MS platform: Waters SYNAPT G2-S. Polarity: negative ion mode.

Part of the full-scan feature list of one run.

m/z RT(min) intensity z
387.110 0.69 2.8e3 -
503.155 0.69 2.3e3 -
270.060 0.69 1.8e3 -
763.173 0.69 1.4e3 -
549.161 0.69 1.3e3 -
242.077 0.69 8.9e2 -
209.029 0.71 4.6e3 -
173.056 0.71 4.0e3 -
155.009 0.71 3.7e3 -
111.019 0.71 3.5e3 -
273.026 0.71 3.4e3 -
369.100 0.71 3.2e3 -
601.127 0.71 2.8e3 -
541.129 0.71 2.0e3 -
119.034 0.71 1.4e3 -
259.055 0.71 9.2e2 -
207.050 0.71 7.6e2 -
113.024 0.71 7.4e2 -
187.107 0.71 6.4e2 -
100.040 0.71 3.3e2 -
351.094 0.72 4.2e3 -
159.029 0.72 2.8e3 -
146.045 0.72 2.0e3 -
295.057 0.72 1.9e3 -
163.060 0.72 1.5e3 -
254.032 0.72 1.5e3 -
106.980 0.72 1.4e3 -
158.045 0.72 1.4e3 -
193.071 0.72 7.4e2 -
308.096 0.72 7.3e2 -
322.040 0.72 7.2e2 -
287.133 0.72 6.3e2 -
141.018 0.72 6.2e2 -
190.017 0.72 3.2e2 -
120.012 0.72 2.9e2 -
188.055 0.74 1.9e3 -
252.053 0.74 1.2e3 -
157.014 0.74 1.0e3 -
291.032 0.74 5.3e2 -
151.983 0.74 4.8e2 -
144.066 0.74 4.1e2 -
206.011 0.74 2.9e2 -
187.071 0.77 2.4e3 -
191.367 0.77 1.1e3 -
111.211 0.77 1.0e3 -
492.956 0.77 1.0e3 -
191.441 0.77 9.8e2 -
111.236 0.77 8.6e2 -
111.252 0.77 7.6e2 -
191.408 0.77 7.3e2 -
111.247 0.77 6.7e2 -
191.470 0.77 3.5e2 -
435.953 0.79 3.8e3 -
235.039 0.79 1.6e3 -
111.219 0.79 1.0e3 -
191.418 0.79 9.0e2 -
111.240 0.79 7.6e2 -
597.033 0.79 7.1e2 -
191.357 0.79 6.4e2 -
191.289 0.79 6.2e2 -
245.028 0.79 5.7e2 -
191.426 0.79 4.8e2 -
111.267 0.79 3.3e2 -
457.934 0.79 3.2e2 -
857.230 0.79 2.9e2 -
444.977 0.79 2.6e2 -
1181.326 0.80 1.7e3 -
191.387 0.80 1.0e3 -
613.013 0.80 5.8e2 -
152.986 0.80 5.8e2 -
619.026 0.80 5.8e2 -
339.028 0.80 5.0e2 -
556.917 0.80 4.3e2 -
191.259 0.80 3.2e2 -
650.975 0.82 1.8e3 -
635.002 0.82 1.8e3 1
505.039 0.82 1.7e3 -
208.027 0.82 1.4e3 -
391.027 0.82 1.4e3 -
126.952 0.82 1.2e3 -
864.978 0.82 5.5e2 -
652.979 0.82 4.3e2 -
348.922 0.82 3.4e2 -
428.038 0.84 2.8e3 -
103.039 0.84 1.9e3 -
271.055 0.84 1.2e3 -
317.047 0.84 8.1e2 -
346.068 0.84 7.0e2 -
131.023 0.84 5.4e2 -
200.054 0.84 5.3e2 -
253.044 0.84 4.9e2 -
184.955 0.84 4.3e2 -
127.039 0.85 2.2e3 -
190.071 0.85 1.8e3 -
156.030 0.85 1.4e3 -
290.085 0.85 9.0e2 -
347.036 0.85 8.1e2 -
111.045 0.85 8.0e2 -
251.075 0.85 7.5e2 -
196.023 0.85 6.3e2 -
355.031 0.85 3.6e2 -
260.969 0.85 3.3e2 -
303.958 0.85 3.3e2 -
204.032 0.85 3.0e2 -
245.076 0.87 4.4e3 -
187.071 0.87 3.1e3 -
256.092 0.87 1.5e3 -
173.056 0.87 1.5e3 -
174.040 0.87 1.2e3 -
195.050 0.87 9.8e2 -
158.045 0.87 6.3e2 -
267.106 0.87 6.3e2 -
110.024 0.87 6.3e2 -
169.061 0.87 6.1e2 -
114.056 0.87 3.4e2 -
203.065 0.87 3.4e2 -
388.033 0.89 3.6e3 -
327.069 0.89 2.7e3 1
210.042 0.89 2.5e3 -
130.050 0.89 2.4e3 -
389.103 0.89 2.2e3 1
346.051 0.89 1.8e3 -
191.000 0.89 1.6e3 -
362.046 0.89 1.6e3 -
359.043 0.89 1.5e3 -
236.021 0.89 1.3e3 -
313.111 0.89 1.2e3 -
111.020 0.89 1.1e3 -
367.030 0.89 9.7e2 -
182.996 0.89 8.1e2 -
216.049 0.89 6.4e2 -
132.066 0.89 5.9e2 -
341.142 0.89 5.0e2 -
261.005 0.89 4.6e2 -
209.011 0.89 3.7e2 -
109.029 0.89 3.2e2 -
287.038 0.91 4.9e3 -
124.040 0.91 4.2e3 -
128.035 0.91 3.9e3 -
160.060 0.91 2.7e3 -
477.118 0.91 2.6e3 -
113.024 0.91 2.3e3 -
329.084 0.91 2.3e3 -
218.011 0.91 1.8e3 -
141.019 0.91 1.7e3 -
206.047 0.91 1.4e3 -
131.034 0.91 1.1e3 -
279.015 0.91 8.1e2 -
142.050 0.91 7.9e2 -
112.039 0.91 4.8e2 -
248.022 0.91 3.9e2 -
127.003 0.91 3.1e2 -
396.047 0.91 3.1e2 -
467.085 0.92 3.2e3 -
187.024 0.92 2.6e3 -
145.013 0.92 2.4e3 -
244.973 0.92 2.2e3 -
165.019 0.92 1.5e3 -
551.153 0.92 1.4e3 -
133.050 0.92 1.2e3 -
216.098 0.92 1.2e3 -
172.060 0.92 9.2e2 -
266.031 0.92 4.0e2 -
369.003 0.95 3.0e3 -
384.976 0.95 2.1e3 -
108.045 0.95 1.2e3 -
252.017 0.95 9.7e2 -
360.019 0.95 3.4e2 -
387.013 0.97 2.5e3 -
435.953 0.97 1.5e3 -
338.044 0.97 1.4e3 -
284.935 0.97 6.6e2 -
373.034 0.97 6.3e2 -
389.008 0.97 5.8e2 -
350.107 0.97 2.8e2 -
420.995 0.99 2.4e3 -
193.023 0.99 2.2e3 -
219.990 0.99 1.8e3 -
402.987 0.99 1.4e3 -
306.916 0.99 1.4e3 -
442.977 0.99 1.3e3 -
322.890 0.99 1.3e3 -
232.986 0.99 1.3e3 -
343.024 0.99 1.2e3 -
206.995 0.99 1.1e3 -
427.004 0.99 6.9e2 -
440.942 0.99 2.8e2 -
258.989 0.99 2.7e2 -
281.025 1.00 2.4e3 -
418.104 1.00 2.0e3 -
419.113 1.00 1.5e3 -
331.062 1.00 1.2e3 -
305.048 1.00 7.5e2 -
296.998 1.00 6.8e2 -
303.079 1.00 6.7e2 -
477.082 1.00 4.6e2 -
123.008 1.00 2.5e2 -
144.066 1.02 3.9e3 1
151.039 1.02 1.9e3 -
145.014 1.02 1.8e3 -
187.071 1.02 1.6e3 -
102.055 1.02 1.5e3 -
299.133 1.02 1.2e3 -
169.050 1.02 8.4e2 -
340.062 1.02 7.3e2 -
218.047 1.02 5.4e2 -
146.045 1.02 5.1e2 -
370.993 1.02 3.2e2 -
142.050 1.04 4.0e3 -
455.080 1.04 3.9e3 -
581.164 1.04 3.5e3 -
470.088 1.04 3.3e3 1
283.138 1.04 2.9e3 -
315.069 1.04 2.9e3 -
100.040 1.04 2.0e3 -
173.081 1.04 1.9e3 -
293.031 1.04 1.8e3 -
243.060 1.04 1.7e3 -
186.039 1.04 1.2e3 -
181.011 1.04 1.1e3 -
497.089 1.04 9.1e2 -
383.115 1.04 7.3e2 -
177.039 1.04 6.9e2 -
100.076 1.04 6.4e2 -
259.045 1.04 5.7e2 -
167.020 1.04 4.3e2 -
184.985 1.04 3.8e2 -
236.969 1.05 4.1e3 -
180.065 1.05 3.9e3 -
381.045 1.05 3.6e3 -
189.039 1.05 3.4e3 -
524.104 1.05 3.2e3 -
324.073 1.05 1.4e3 -
364.121 1.05 8.3e2 -
202.071 1.05 7.7e2 -
238.037 1.05 7.5e2 -
163.039 1.05 4.2e2 -
345.021 1.05 4.1e2 -
459.996 1.05 3.7e2 -
292.045 1.05 2.9e2 -
571.054 1.05 2.8e2 -
551.153 1.07 1.1e3 -
329.047 1.07 1.0e3 -
221.065 1.07 4.8e2 -
118.980 1.07 2.9e2 -
113.024 1.09 4.8e3 1
351.116 1.09 3.5e3 1
160.060 1.09 2.4e3 -
168.980 1.09 1.9e3 -
201.086 1.09 1.9e3 -
279.069 1.09 1.6e3 -
131.034 1.09 1.3e3 -
119.050 1.09 5.7e2 -
358.023 1.09 5.4e2 -
234.990 1.11 3.0e3 -
354.079 1.11 1.8e3 -
253.036 1.11 1.4e3 -
310.093 1.11 1.3e3 -
203.995 1.11 9.1e2 -
493.122 1.11 8.4e2 -
193.034 1.11 6.5e2 -
207.013 1.11 6.1e2 -
294.062 1.11 4.4e2 -
327.029 1.11 3.9e2 -
309.019 1.11 3.5e2 -
205.070 1.11 2.8e2 -
282.062 1.11 2.5e2 -
319.063 1.13 3.2e3 -
217.974 1.13 2.6e3 -
173.985 1.13 2.6e3 -
272.039 1.13 1.5e3 -
344.038 1.13 1.4e3 -
128.071 1.13 1.4e3 -
257.076 1.13 1.3e3 -
190.964 1.13 1.2e3 -
345.041 1.13 1.0e3 -
135.029 1.13 9.8e2 -
257.026 1.13 9.6e2 -
225.050 1.13 9.6e2 -
188.985 1.13 9.3e2 -
582.165 1.13 8.9e2 -
325.050 1.13 8.2e2 -
206.046 1.13 6.5e2 -
103.039 1.13 6.1e2 -
138.018 1.13 5.8e2 -
310.057 1.13 4.5e2 -
314.096 1.13 3.9e2 -
297.019 1.13 2.9e2 -
312.066 1.13 2.5e2 -
257.058 1.15 2.7e3 -
357.082 1.15 2.6e3 -
100.040 1.15 2.6e3 -
424.044 1.15 2.1e3 -
300.068 1.15 1.7e3 -
295.100 1.15 1.2e3 -
186.040 1.15 1.0e3 -
232.045 1.15 9.9e2 -
286.102 1.15 7.9e2 -
165.055 1.15 7.7e2 -
232.080 1.15 7.2e2 -
183.027 1.15 7.2e2 -
353.043 1.15 5.0e2 -
114.055 1.15 2.5e2 -
206.995 1.17 3.9e3 -
115.039 1.17 2.7e3 -
130.050 1.17 2.4e3 -
217.034 1.17 2.1e3 -
359.093 1.17 1.7e3 -
204.086 1.17 1.7e3 -
134.046 1.17 1.4e3 -
634.061 1.17 1.4e3 -
199.023 1.17 1.2e3 -
262.037 1.17 1.0e3 -
155.034 1.17 1.0e3 -
184.060 1.17 9.4e2 -
222.042 1.17 8.9e2 -
218.047 1.17 8.4e2 -
355.063 1.17 7.4e2 -
127.040 1.17 6.0e2 -
216.086 1.17 4.3e2 -
275.069 1.17 3.7e2 -
200.055 1.19 3.6e3 -
265.090 1.19 1.4e3 -
608.176 1.19 9.9e2 -
181.011 1.19 8.8e2 -
197.044 1.19 6.8e2 -
247.080 1.19 6.4e2 -
234.042 1.19 5.9e2 -
497.106 1.19 5.9e2 -
290.085 1.19 4.9e2 -
151.983 1.19 4.5e2 -
121.029 1.19 4.5e2 -
295.039 1.19 4.1e2 -
395.105 1.19 4.0e2 -
663.121 1.19 3.8e2 -
246.096 1.19 3.4e2 -
129.054 1.19 2.7e2 -
260.021 1.20 4.6e3 -
301.053 1.20 4.5e3 -
218.065 1.20 3.8e3 -
418.963 1.20 2.3e3 -
402.991 1.20 2.3e3 -
329.047 1.20 2.2e3 -
101.024 1.20 1.8e3 -
227.102 1.20 1.8e3 -
272.075 1.20 1.6e3 -
187.023 1.20 1.5e3 -
156.065 1.20 1.2e3 -
254.065 1.20 1.1e3 -
279.016 1.20 9.6e2 -
218.012 1.20 8.4e2 -
195.049 1.20 6.8e2 -
196.984 1.20 6.5e2 -
175.060 1.20 6.5e2 -
328.065 1.20 5.3e2 -
299.923 1.20 3.4e2 -
138.055 1.20 3.2e2 -
361.070 1.20 2.6e2 -
162.022 1.22 3.6e3 1
493.076 1.22 2.9e3 -
170.045 1.22 2.3e3 -
304.101 1.22 6.1e2 -
261.053 1.22 6.1e2 -
126.055 1.22 5.9e2 -
168.029 1.22 4.6e2 -
120.012 1.22 2.9e2 -
176.935 1.22 2.8e2 -
112.040 1.22 2.5e2 -
308.078 1.24 4.1e3 1
222.990 1.24 3.6e3 -
146.081 1.24 1.8e3 -
172.060 1.24 1.7e3 -
226.986 1.24 1.6e3 -
230.065 1.24 1.2e3 -
363.085 1.24 8.8e2 -
365.038 1.24 4.9e2 -
266.978 1.24 4.0e2 -
491.003 1.24 3.1e2 -
165.021 1.25 3.9e3 -
184.060 1.25 2.9e3 -
167.034 1.25 2.5e3 -
276.999 1.25 1.9e3 -
191.054 1.25 1.8e3 -
217.988 1.25 1.2e3 -
158.924 1.25 1.1e3 -
148.972 1.25 6.4e2 -
202.964 1.25 5.3e2 -
145.049 1.25 4.2e2 -
490.997 1.25 4.2e2 -
275.073 1.25 3.2e2 -
202.070 1.27 4.7e3 1
188.985 1.27 3.6e3 -
263.075 1.27 3.4e3 1
117.055 1.27 1.9e3 -
158.081 1.27 9.4e2 -
139.039 1.27 8.5e2 -
298.951 1.27 8.2e2 -
136.040 1.27 8.2e2 -
343.063 1.27 7.1e2 -
323.094 1.27 6.0e2 -
